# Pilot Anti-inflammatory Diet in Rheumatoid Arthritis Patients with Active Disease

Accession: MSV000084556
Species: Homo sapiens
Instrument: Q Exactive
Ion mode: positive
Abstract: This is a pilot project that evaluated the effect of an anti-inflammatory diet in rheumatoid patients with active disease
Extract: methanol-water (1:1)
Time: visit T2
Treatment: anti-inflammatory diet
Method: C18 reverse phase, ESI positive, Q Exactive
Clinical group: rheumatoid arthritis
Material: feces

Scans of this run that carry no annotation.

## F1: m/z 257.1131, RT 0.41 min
{"Mz": [257.1122, 240.0863, 239.1375, 239.1025, 215.1021, 211.1436, 197.0921, 157.0965, 125.0712, 115.0868, 112.0761, 110.0712, 108.0444, 94.0652, 86.0968, 84.0814, 72.0813, 70.0658],
 "y": [57, 15, 4, 7, 5, 5, 34, 5, 21, 9, 94, 5, 6, 5, 5, 26, 4, 100]}

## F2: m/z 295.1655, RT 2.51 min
{"Mz": [295.1629, 278.1389, 277.1544, 260.1286, 195.1495, 194.1174, 178.1233, 166.1229, 154.1227, 142.0501, 126.0918, 124.0398, 120.0813, 101.0239, 96.0451, 86.0971, 84.0815, 81.0342, 72.0814, 70.0659],
 "y": [63, 89, 16, 7, 31, 12, 11, 71, 100, 83, 6, 7, 4, 5, 11, 10, 13, 8, 8, 7]}

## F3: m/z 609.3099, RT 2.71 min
{"Mz": [609.3107, 202.0950, 173.9436, 168.1057, 133.0865, 129.1027, 116.0709, 89.0602, 86.0969, 84.0812, 65.0028, 61.0880, 54.0829],
 "y": [100, 6, 7, 6, 9, 6, 7, 16, 14, 6, 5, 6, 5]}

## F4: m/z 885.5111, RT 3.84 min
{"Mz": [775.8561, 691.7393, 468.2476, 343.1651, 338.0673, 331.0275, 249.9467, 180.1023, 87.0564, 86.0972, 82.0368, 62.9875],
 "y": [9, 7, 13, 100, 8, 7, 7, 17, 7, 14, 6, 5]}

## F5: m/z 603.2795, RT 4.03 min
{"Mz": [572.8542, 500.9262, 434.1356, 345.1426, 303.1345, 301.1548, 286.1439, 285.1248, 184.2254, 180.1017, 126.0905],
 "y": [7, 5, 5, 9, 11, 100, 5, 11, 5, 7, 5]}

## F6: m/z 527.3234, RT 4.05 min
{"Mz": [527.3249, 467.3011, 402.2395, 388.2239, 384.2285, 370.2130, 342.2178, 328.2014, 217.1333, 150.0914, 126.0915, 110.0603],
 "y": [29, 5, 22, 12, 26, 10, 100, 11, 6, 9, 5, 4]}

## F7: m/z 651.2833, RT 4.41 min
{"Mz": [651.2806, 526.2013, 472.1854, 365.1158, 359.1048, 347.1053, 333.1272, 321.1268, 240.0315, 220.9191, 180.1019, 156.9921, 55.0776],
 "y": [12, 8, 12, 100, 18, 23, 15, 5, 6, 5, 37, 5, 4]}

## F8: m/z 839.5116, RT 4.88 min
{"Mz": [632.7909, 429.2092, 427.1925, 413.1741, 411.1986, 409.1819, 352.1579, 139.0558, 117.9850, 78.9294, 69.0873],
 "y": [6, 89, 12, 6, 100, 20, 5, 4, 7, 5, 4]}

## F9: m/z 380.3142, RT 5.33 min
{"Mz": [380.3135, 282.3005, 142.9800, 136.1503, 113.9031, 102.0555, 83.9943, 60.0452],
 "y": [100, 7, 6, 6, 7, 18, 6, 14]}

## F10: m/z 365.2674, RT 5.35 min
{"Mz": [365.2677, 109.1016],
 "y": [100, 9]}

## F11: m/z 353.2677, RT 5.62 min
{"Mz": [353.2650, 335.2581, 317.2475, 289.2536, 230.1400, 209.1905, 201.1622, 177.1274, 165.1275, 149.1334, 145.1018, 133.1021, 131.0857, 123.1172, 121.1015, 121.0648, 119.0864, 109.1016, 109.0658, 107.0861, 105.0707, 99.0809, 95.0862, 93.0706, 81.0706, 71.0863, 69.0706, 67.0550],
 "y": [78, 100, 84, 24, 10, 17, 6, 11, 64, 9, 6, 7, 6, 7, 8, 6, 8, 6, 13, 8, 9, 24, 16, 8, 25, 21, 8, 7]}

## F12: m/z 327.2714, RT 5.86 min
{"Mz": [327.2719, 260.8914, 202.0847, 160.9333, 95.0165, 87.0359, 83.0861, 77.0061, 60.0450],
 "y": [37, 6, 6, 6, 100, 5, 6, 36, 4]}

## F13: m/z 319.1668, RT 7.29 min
{"Mz": [319.1672, 309.0934, 97.1020, 78.9410],
 "y": [100, 11, 5, 4]}

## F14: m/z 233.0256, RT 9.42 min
{"Mz": [183.8823, 166.0179, 150.0669, 148.0880, 147.0149, 105.0045, 104.0087, 87.9774, 83.0612],
 "y": [6, 6, 11, 8, 25, 9, 100, 53, 9]}
